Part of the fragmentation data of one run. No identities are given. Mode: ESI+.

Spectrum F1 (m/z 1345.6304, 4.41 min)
(163.0583,3)
(273.2210,2)
(295.1015,5)
(325.1147,4)
(401.3426,3)
(413.3033,2)
(415.3220,100)
(416.3239,29)
(417.3331,10)
(419.3555,2)
(577.3747,11)
(578.3764,4)
(579.3901,3)
(739.4232,2)

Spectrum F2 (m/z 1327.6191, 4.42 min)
(145.0492,15)
(163.0598,16)
(295.1016,23)
(325.1120,15)
(397.3114,12)
(399.3265,14)
(415.3213,100)
(416.3255,24)
(417.3385,81)
(418.3388,22)
(577.3719,30)
(579.3905,40)
(580.3983,17)
(709.4182,11)

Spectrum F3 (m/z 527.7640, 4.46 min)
(126.1285,3)
(145.0506,3)
(253.1971,2)
(271.2007,2)
(414.3368,6)
(415.3444,3)
(456.1962,8)
(456.6990,4)
(457.1989,2)
(461.7410,2)
(518.7607,9)
(519.2571,11)
(519.7591,5)
(527.7632,100)

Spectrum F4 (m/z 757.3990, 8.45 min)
(124.9995,5)
(184.0729,84)
(269.0992,5)
(511.2899,21)
(512.2966,6)
(757.3963,100)

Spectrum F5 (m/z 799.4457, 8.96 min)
(146.9843,7)
(349.2004,5)
(353.1608,7)
(371.1686,100)
(372.1723,15)
(373.1720,4)
(451.2648,3)
(469.2839,4)
(470.2824,2)
(743.4638,4)
(799.4445,92)

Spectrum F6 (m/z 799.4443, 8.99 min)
(146.9819,27)
(184.0730,9)
(371.1686,100)
(372.1692,22)
(451.2689,8)
(469.2759,10)
(597.4939,7)
(619.4669,14)
(743.4659,12)
(745.4671,6)
(799.4406,73)

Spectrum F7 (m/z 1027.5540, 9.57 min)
(959.5695,100)
(960.5757,69)
(961.5734,20)
(962.5725,5)
(1025.7295,4)

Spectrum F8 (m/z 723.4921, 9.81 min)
(148.9980,100)
(467.2604,11)
(573.4869,12)
(575.5082,16)
(576.5060,13)
(595.4705,39)
(596.4780,19)
(597.4856,28)
(598.4865,14)
(599.5035,69)
(600.5071,28)
(601.5171,13)
(721.4776,55)
(723.4940,48)

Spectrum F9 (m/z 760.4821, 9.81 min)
(184.0738,100)
(185.0797,3)
(439.2169,3)
(757.5215,13)
(758.0290,10)
(758.5139,6)
(758.5671,9)
(760.4834,31)

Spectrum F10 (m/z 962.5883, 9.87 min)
(681.3436,5)
(683.3660,7)
(684.3591,2)
(760.4845,2)
(799.5259,2)
(800.5341,2)
(962.5894,100)

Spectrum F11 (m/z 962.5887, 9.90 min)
(347.0974,1)
(681.3480,7)
(682.3412,2)
(683.3622,7)
(684.3687,3)
(736.5343,4)
(737.5386,2)
(799.5369,1)
(962.5900,100)

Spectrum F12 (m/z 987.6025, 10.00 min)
(681.3324,3)
(709.3850,3)
(780.5535,4)
(781.5559,4)
(987.6020,100)

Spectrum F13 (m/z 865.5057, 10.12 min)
(323.1929,2)
(519.2942,12)
(520.2974,5)
(559.2792,3)
(797.5179,100)
(798.5204,57)
(799.5228,14)
(800.5366,4)
(819.5015,3)

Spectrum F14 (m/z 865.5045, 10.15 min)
(519.2913,11)
(520.2996,5)
(559.2830,5)
(797.5213,100)
(798.5236,54)
(799.5265,16)
(800.5298,6)
(819.5039,3)
(862.7486,3)
(863.7534,3)

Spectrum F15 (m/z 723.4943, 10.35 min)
(148.9979,100)
(167.0086,10)
(467.2506,6)
(573.4854,12)
(575.5024,15)
(576.5117,6)
(595.4713,17)
(596.4781,12)
(597.4863,30)
(598.4919,14)
(599.5089,19)
(600.5128,7)
(721.4785,30)
(723.4941,26)

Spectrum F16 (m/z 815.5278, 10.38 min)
(317.8813,6)
(377.2675,12)
(631.5630,5)
(744.4686,5)
(745.4754,19)
(746.4786,8)
(760.4866,4)
(815.5309,100)

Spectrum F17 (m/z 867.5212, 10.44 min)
(519.3027,4)
(521.3099,8)
(561.3047,3)
(799.5333,100)
(800.5367,62)
(801.5439,14)
(802.5301,4)
(821.5085,2)
(822.5202,2)

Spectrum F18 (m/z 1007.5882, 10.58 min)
(683.3541,4)
(811.5035,4)
(939.6035,100)
(940.6087,52)
(941.6138,12)
(942.6161,8)

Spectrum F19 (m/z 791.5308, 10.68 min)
(216.9248,5)
(226.9534,13)
(284.8112,4)
(377.2690,6)
(791.5325,100)

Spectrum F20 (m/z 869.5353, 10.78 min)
(466.0421,2)
(521.3096,8)
(522.3140,3)
(561.3018,3)
(743.4613,4)
(801.5479,100)
(802.5511,55)
(803.5582,14)
(804.5591,5)
(823.5281,3)
(824.5455,2)

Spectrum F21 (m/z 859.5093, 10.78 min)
(283.0202,14)
(521.3116,9)
(801.5484,100)
(802.5537,51)
(803.5604,10)
(857.5556,7)

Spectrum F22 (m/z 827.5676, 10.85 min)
(216.9220,11)
(226.9503,6)
(519.2910,7)
(549.3356,5)
(767.4647,24)
(768.4660,7)
(769.4866,5)
(770.4648,5)
(827.5621,100)

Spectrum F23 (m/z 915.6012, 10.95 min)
(149.0002,5)
(619.4718,6)
(620.4754,8)
(659.3618,10)
(660.3643,4)
(745.4708,18)
(746.4816,10)
(747.4841,6)
(748.4944,5)
(915.6025,100)

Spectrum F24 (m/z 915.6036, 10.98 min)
(317.8808,6)
(597.4863,5)
(619.4711,8)
(660.3638,6)
(743.4673,6)
(744.4642,7)
(745.4698,23)
(746.4811,14)
(747.4852,6)
(748.5005,5)
(915.5997,100)

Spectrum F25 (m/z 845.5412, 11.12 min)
(216.9187,7)
(777.5446,100)
(778.5532,54)
(779.5602,11)
(843.5848,7)

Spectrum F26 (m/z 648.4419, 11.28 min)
(90.9787,5)
(216.9204,5)
(218.9204,5)
(368.9513,4)
(648.4410,100)

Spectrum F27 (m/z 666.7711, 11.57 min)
(158.9647,36)
(226.9520,52)
(263.9596,23)
(368.9540,32)
(666.7758,100)

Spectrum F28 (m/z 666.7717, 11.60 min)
(158.9662,50)
(195.9732,41)
(226.9547,100)
(311.2934,39)
(386.9645,33)
(436.9349,38)
(651.7756,28)
(666.7710,99)

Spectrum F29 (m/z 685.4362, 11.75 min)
(317.8779,1)
(685.4358,100)

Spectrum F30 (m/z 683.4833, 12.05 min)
(90.9775,5)
(220.9557,5)
(226.9475,4)
(295.8923,7)
(317.8784,7)
(368.9528,6)
(615.4986,100)
(616.4443,5)
(616.5021,61)
(617.5121,9)
(681.4486,4)

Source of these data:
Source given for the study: food metagenome
Acquired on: maXis
Study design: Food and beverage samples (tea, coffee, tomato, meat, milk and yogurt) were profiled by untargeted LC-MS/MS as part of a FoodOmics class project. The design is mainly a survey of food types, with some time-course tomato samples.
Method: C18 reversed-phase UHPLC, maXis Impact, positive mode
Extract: ethanol
Material: tomato
Data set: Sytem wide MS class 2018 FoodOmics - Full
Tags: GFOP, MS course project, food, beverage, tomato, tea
